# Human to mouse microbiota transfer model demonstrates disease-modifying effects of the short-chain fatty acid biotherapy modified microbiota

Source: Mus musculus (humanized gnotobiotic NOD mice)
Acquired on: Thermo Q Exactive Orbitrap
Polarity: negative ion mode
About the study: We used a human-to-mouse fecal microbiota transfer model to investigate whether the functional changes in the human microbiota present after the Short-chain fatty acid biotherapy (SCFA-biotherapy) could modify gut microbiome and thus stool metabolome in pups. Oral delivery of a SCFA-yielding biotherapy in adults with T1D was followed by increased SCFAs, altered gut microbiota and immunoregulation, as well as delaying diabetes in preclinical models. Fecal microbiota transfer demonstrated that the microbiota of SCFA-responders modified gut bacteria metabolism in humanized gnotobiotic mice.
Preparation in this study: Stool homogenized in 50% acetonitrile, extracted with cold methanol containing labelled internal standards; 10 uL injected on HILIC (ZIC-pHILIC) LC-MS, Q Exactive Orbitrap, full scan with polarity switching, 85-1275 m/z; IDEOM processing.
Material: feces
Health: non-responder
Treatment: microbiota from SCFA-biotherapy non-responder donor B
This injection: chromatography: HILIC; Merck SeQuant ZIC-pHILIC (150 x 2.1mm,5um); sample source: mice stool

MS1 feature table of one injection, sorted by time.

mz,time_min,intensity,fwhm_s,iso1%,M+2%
261.134,6.22,2.6e5,10,-,-
153.019,6.23,4.7e5,31,-,-
137.061,6.23,4.0e5,34,-,-
298.093,6.23,3.5e5,56,-,-
115.040,6.23,3.1e5,100,-,-
141.056,6.23,3.1e5,39,-,-
200.056,6.23,2.7e5,52,-,-
182.028,6.23,2.6e5,12,-,-
165.055,6.25,1.8e6,36,-,-
343.103,6.25,1.2e6,88,23,-
203.056,6.25,1.2e6,32,-,-
221.045,6.25,1.2e6,36,-,-
310.092,6.25,9.9e5,118,-,-
247.119,6.25,9.4e5,66,-,-
259.082,6.25,8.8e5,43,-,-
123.045,6.25,4.5e5,40,-,-
102.064,6.25,3.9e5,72,-,-
268.119,6.25,2.8e5,39,-,-
135.009,6.25,2.5e5,21,-,-
202.018,6.25,2.5e5,8,-,-
313.092,6.26,6.8e5,42,-,-
195.066,6.26,4.1e5,50,-,-
253.050,6.26,2.8e5,33,-,-
319.075,6.28,2.6e5,17,-,-
353.049,6.32,6.3e5,52,-,-
100.985,6.34,2.1e6,136,-,-
291.048,6.38,6.8e5,82,-,-
242.066,6.38,5.1e5,74,-,-
228.060,6.38,3.6e5,58,-,-
154.051,6.38,2.5e5,40,-,-
258.145,6.51,2.6e5,35,-,-
282.640,6.58,7.2e5,41,-,-
290.637,6.60,7.5e5,39,29,-
144.975,6.66,9.2e5,133,-,-
184.968,6.92,3.3e5,65,-,-
122.967,6.98,3.9e5,68,-,-
94.980,7.12,1.6e6,46,-,-
188.939,7.12,3.4e5,55,-,-
166.957,7.12,2.8e5,66,-,-
108.996,7.15,4.7e5,79,-,-
202.072,7.19,2.8e5,91,-,-
322.115,7.21,4.1e5,32,-,-
150.989,7.21,3.3e5,50,-,-
106.041,7.29,2.0e6,4,-,-
94.980,7.29,1.6e6,7,-,-
135.971,7.29,1.2e6,31,-,-
107.036,7.29,3.3e5,4,-,-
199.170,7.35,4.3e5,38,-,-
313.108,7.35,3.8e5,33,-,-
143.107,7.36,8.7e5,33,-,-
515.121,7.36,5.7e5,17,34,-
194.997,7.38,4.1e5,28,-,-
227.201,7.39,1.5e6,56,-,-
283.264,7.39,1.3e6,54,-,-
221.154,7.41,3.8e5,40,-,-
293.175,7.44,2.8e6,44,-,-
94.980,7.46,1.7e6,13,-,-
323.626,7.46,9.5e5,18,-,-
109.040,7.46,6.1e5,5,-,-
107.036,7.46,4.4e5,5,-,-
130.931,7.47,3.9e5,11,-,-
315.098,7.47,3.8e5,10,-,-
606.409,7.49,7.5e5,30,-,-
295.227,7.49,2.6e5,29,-,-
316.135,7.50,1.4e6,14,-,-
601.286,7.50,4.1e5,4,-,-
239.140,7.50,3.0e5,39,-,-
116.934,7.52,2.1e6,11,-,-
500.309,7.52,1.2e6,7,-,-
569.301,7.52,7.7e5,12,-,-
594.279,7.52,4.1e5,6,-,-
573.273,7.53,1.3e6,6,54,-
131.071,7.53,1.2e6,5,-,-
255.018,7.53,1.2e6,5,-,-
558.267,7.53,7.8e5,5,-,-
307.082,7.53,7.6e5,6,-,-
234.611,7.53,7.6e5,4,-,-
675.303,7.53,6.8e5,5,-,-
941.507,7.53,6.8e5,7,-,-
409.190,7.53,6.2e5,5,-,-
203.868,7.53,3.9e5,6,-,-
485.326,7.53,3.8e5,12,-,-
123.902,7.55,1.6e6,10,-,-
244.028,7.55,4.7e5,8,-,-
141.056,7.55,4.4e5,5,-,-
91.022,7.55,4.2e5,5,-,-
297.146,7.56,1.1e6,4,-,-
411.237,7.56,6.3e5,5,-,-
503.336,7.58,1.4e6,8,-,-
125.900,7.58,1.1e6,8,-,-
243.171,7.58,1.1e6,6,-,-
385.234,7.58,1.1e6,5,-,-
556.325,7.58,1.0e6,3,-,-
301.144,7.58,9.6e5,11,-,-
154.087,7.59,1.8e6,5,-,-
394.114,7.61,2.5e6,9,-,-
260.615,7.61,2.5e6,6,-,-
235.082,7.61,2.3e6,13,-,-
303.072,7.61,2.3e6,12,-,-
141.019,7.61,2.3e6,10,-,-
